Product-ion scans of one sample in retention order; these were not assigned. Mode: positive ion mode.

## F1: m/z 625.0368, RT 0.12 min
     Mass INTENSITY
-------------------
 622.0287       999
 623.0323       190
 540.0066       112
 477.9898        43
 558.0175        37
 475.9942        26
 393.9712        25
 455.9876        23

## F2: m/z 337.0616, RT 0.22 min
     Mass INTENSITY
-------------------
 337.0615       999
 204.0240       641
 279.0553       602
 132.0031       420
 146.0182       359
 178.0081       297
 203.0764       291
 233.0514       166
 175.0446       149
 261.0454       123
 221.0185       112
 221.0498        97
 138.0519        95
 160.0347        92
 189.0600        84
 247.0638        80
 293.0739        72
 235.0663        68
 280.0599        65
 217.0538        59
 204.0813        55
 164.0290        49
 134.0189        46
 182.0411        44
 221.0883        43
  96.9212        39
 203.0415        36
 190.0081        34
 162.0493        31
 191.0768        29
 280.0943        29
 205.0306        26
 103.9854        25
 147.0251        25
 104.1060        23
 219.0284        22

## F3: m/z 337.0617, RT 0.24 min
     Mass INTENSITY
-------------------
 337.0614       999
 132.0029       699
 279.0563       645
 204.0231       618
 203.0767       340
 146.0179       325
 175.0449       287
 233.0509       271
 138.0518       225
 178.0090       224
 221.0228       125
 317.0533       101
 169.0351        98
 221.0872        88
 160.0326        78
 189.0597        77
 221.0522        77
 280.0573        71
 104.1068        66
 177.0616        65
 261.0438        63
 231.0543        62
 217.0552        61
 205.0269        55
 164.0284        54
 247.0630        53
 289.0597        52
 174.0110        41
 191.0455        39
 124.0385        37
 224.9852        37
 235.0676        37
 117.9878        36
 203.0415        36

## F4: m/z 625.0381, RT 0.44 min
     Mass INTENSITY
-------------------
 622.0287       999
 623.0318       190
 540.0062       122
 477.9895        45
 558.0170        38
 475.9945        27
 393.9703        26
 455.9883        22

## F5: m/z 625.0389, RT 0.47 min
     Mass INTENSITY
-------------------
 622.0284       999
 623.0321       197
 540.0060       122
 477.9894        49
 558.0165        39
 475.9939        30
 393.9701        26
 455.9883        23

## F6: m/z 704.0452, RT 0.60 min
     Mass INTENSITY
-------------------
 644.0092       999
 645.0201       176
 602.0219       139
 685.9745        49

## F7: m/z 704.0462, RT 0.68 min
     Mass INTENSITY
-------------------
 644.0079       999
 602.0231       159
  84.0798        74
 645.0231        70
 685.9869        44
  86.0991        40

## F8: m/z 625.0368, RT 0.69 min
     Mass INTENSITY
-------------------
 622.0289       999
 623.0318       190
 540.0060       109
 477.9893        48
 558.0172        38
 393.9711        27
 455.9879        22
 475.9948        22

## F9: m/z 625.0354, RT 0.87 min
     Mass INTENSITY
-------------------
 622.0289       999
 623.0317       184
 540.0066       119
 477.9894        45
 558.0172        42
 475.9942        25
 455.9883        23
 393.9712        23

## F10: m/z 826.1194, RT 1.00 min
     Mass INTENSITY
-------------------
 622.0284       999
 188.0713       341
 623.0342       180
 205.0980        86
 189.0718        27
 540.0121        25
 146.0620        23

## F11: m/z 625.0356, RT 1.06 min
     Mass INTENSITY
-------------------
 622.0285       999
 623.0316       191
 540.0056       117
 477.9897        47
 558.0168        38
 475.9918        28
 393.9716        25
 455.9880        23

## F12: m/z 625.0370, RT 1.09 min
     Mass INTENSITY
-------------------
 622.0287       999
 623.0317       183
 540.0065       115
 477.9887        43
 558.0167        38
 393.9705        28
 475.9940        25
 455.9881        22

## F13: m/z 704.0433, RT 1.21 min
     Mass INTENSITY
-------------------
 644.0093       999
 602.0211       144
 645.0147        91
 622.0312        73
 685.9725        33

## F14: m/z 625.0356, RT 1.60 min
     Mass INTENSITY
-------------------
 622.0289       999
 623.0316       183
 540.0060       137
 477.9896        53
 558.0172        45
 393.9707        35
 475.9938        33
 455.9893        27
 413.9777        23
 415.9732        22

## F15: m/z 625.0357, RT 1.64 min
     Mass INTENSITY
-------------------
 622.0291       999
 623.0321       189
 540.0065       112
 477.9895        49
 558.0162        43
 393.9708        26
 475.9939        25
 455.9882        22

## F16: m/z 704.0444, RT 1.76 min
     Mass INTENSITY
-------------------
 644.0108       999
 645.0103       154
 602.0239        75
 622.0415        42

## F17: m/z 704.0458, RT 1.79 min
     Mass INTENSITY
-------------------
 644.0081       999
 602.0300       245
 645.0081       128
 622.0307        84
 603.0244        42

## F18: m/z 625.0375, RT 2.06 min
     Mass INTENSITY
-------------------
 622.0292       999
 623.0322       181
 540.0066       113
 477.9901        42
 558.0176        38
 393.9708        25
 475.9937        22

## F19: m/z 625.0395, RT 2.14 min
     Mass INTENSITY
-------------------
 622.0289       999
 623.0316       175
 540.0060       122
 477.9898        48
 558.0164        35
 475.9935        28
 393.9709        26
 455.9875        23

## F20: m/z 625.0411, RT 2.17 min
     Mass INTENSITY
-------------------
 622.0290       999
 623.0320       185
 540.0062       115
 477.9896        43
 558.0165        39
 393.9711        26
 475.9944        24
 455.9876        20

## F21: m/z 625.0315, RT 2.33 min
     Mass INTENSITY
-------------------
 622.0288       999
 623.0319       189
 540.0062       116
 477.9902        46
 558.0176        39
 393.9713        28
 475.9948        27
 455.9885        24

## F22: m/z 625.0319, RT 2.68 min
     Mass INTENSITY
-------------------
 622.0289       999
 623.0322       175
 540.0068       108
 477.9897        45
 558.0168        38
 475.9935        25
 393.9709        24
 455.9892        23

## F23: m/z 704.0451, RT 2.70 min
     Mass INTENSITY
-------------------
 644.0096       999
 645.0169       148
 602.0137       131
 622.0270        80
  84.0816        77
 685.9683        72
 646.0233        57

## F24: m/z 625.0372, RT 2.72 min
     Mass INTENSITY
-------------------
 622.0288       999
 623.0321       179
 540.0067       114
 477.9909        46
 558.0176        34
 475.9934        29
 393.9711        25
 455.9880        23

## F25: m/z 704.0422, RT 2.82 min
     Mass INTENSITY
-------------------
 644.0112       999
 645.0146       175
 602.0260        98
 622.0257        45

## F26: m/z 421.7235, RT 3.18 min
     Mass INTENSITY
-------------------
 251.1505       999
 110.0713       921
 223.1554       842
 290.1612       775
 308.1734       467
 178.1337       438
 252.1527       177
 291.1655       143
 393.2621       134
 136.0755       124
 224.1581       118
 206.1306        91
 179.1397        81
 138.0636        81
 234.1205        78
 309.1795        71
 262.1672        51
 394.2616        45
 175.0270        43

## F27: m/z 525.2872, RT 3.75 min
     Mass INTENSITY
-------------------
 525.2872       999

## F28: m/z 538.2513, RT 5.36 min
     Mass INTENSITY
-------------------
 538.2518       999
 520.2444       149
 502.2291        96
 521.2451        84
 144.1003        33
 523.2453        29
 335.2018        26
 130.9971        25
 503.2278        25

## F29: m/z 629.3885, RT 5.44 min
     Mass INTENSITY
-------------------
 381.3152       999
 399.3271       488
 382.3192       232
 417.3361       228
 253.1952       115
 400.3272       112
 414.2964        92
 255.2100        80
 557.3441        73
 147.1179        65
 227.1797        64
 145.1017        63
 363.3061        61
 161.1327        53
 575.3521        53
 281.2300        52
 538.2508        48
 271.2044        45
 383.3232        38
 274.2220        36
 141.0157        35
 201.1629        34
 193.1586        34
 364.3097        34
 225.1629        33
 299.1388        33
 109.1028        32
 415.3230        32
 287.2374        31
 379.2953        31
 169.1014        30
 418.3368        29
 257.1270        29
 199.1490        28
 282.2206        28
 539.3386        28

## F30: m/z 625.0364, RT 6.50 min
     Mass INTENSITY
-------------------
 622.0286       999
 623.0328       182
 540.0063       114
 477.9900        45
 558.0161        39
 393.9705        27
 475.9931        25
 455.9875        22

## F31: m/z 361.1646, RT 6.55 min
     Mass INTENSITY
-------------------
 140.0526       999
  98.0060       513
 197.0742       414
 250.1587       216
 171.0945       157
 268.1505       102
 142.0477        69
 198.0779        63
 141.0576        60
 120.0816        39
  99.0092        38
 117.0689        37
 347.1574        36
  91.0532        34
 285.1994        34
  99.9999        32
 251.1619        32
 172.0986        28
 132.0822        26
 269.1483        23

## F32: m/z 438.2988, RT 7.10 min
     Mass INTENSITY
-------------------
 266.2834       999
 284.2968       310
 267.2847       263
 155.0089       118
 285.2984        58
 420.2875        55
 297.2770        49
 142.0248        45
  83.0869        36

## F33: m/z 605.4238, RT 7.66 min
     Mass INTENSITY
-------------------
 605.4237       999
 342.3067        23
 529.2454        11
 178.1148        11

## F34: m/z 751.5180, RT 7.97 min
     Mass INTENSITY
-------------------
 751.5179       999
 751.4435        75

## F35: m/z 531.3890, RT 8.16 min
     Mass INTENSITY
-------------------
 531.3863       999
 361.2346       215
 179.1436        45

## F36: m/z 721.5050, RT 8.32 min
     Mass INTENSITY
-------------------
 721.5068       999
 719.2997        31

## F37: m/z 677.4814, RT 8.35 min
     Mass INTENSITY
-------------------
 677.4778       999
 353.2647       101
 373.2105        35
 367.1927        31
 675.4116        31
 296.8123        23

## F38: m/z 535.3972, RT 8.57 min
     Mass INTENSITY
-------------------
 339.2493       999
 535.3972       309
 340.2526       262
 533.3803       118
  80.9495        64
 255.1519        54
 436.0618        53

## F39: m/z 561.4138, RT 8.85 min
     Mass INTENSITY
-------------------
 561.4116       999
 559.1293       235
 559.3938       169
 337.2370        59
 283.1837        37
 339.2430        35
 525.3490        35
 301.2185        28
 457.0999        25

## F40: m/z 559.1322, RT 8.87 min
     Mass INTENSITY
-------------------
 559.1311       999
 357.0696        61
 223.0664        58
 301.2141        32
 358.0663        31
 557.3737        30
 287.0033        27
 301.0657        26
 224.0640        25
 226.0574        22
 225.0429        19
 299.0627        16
 373.1061        16
 283.0454        16
 300.0552        15
 339.2573        15

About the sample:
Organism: Homo sapiens
Mass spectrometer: maXis
This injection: material: blood plasma; extract: ethanol-water (9:1); method: C18 reverse phase, positive ESI, Bruker maXis Impact HD; clinical group: HIV infection
Study: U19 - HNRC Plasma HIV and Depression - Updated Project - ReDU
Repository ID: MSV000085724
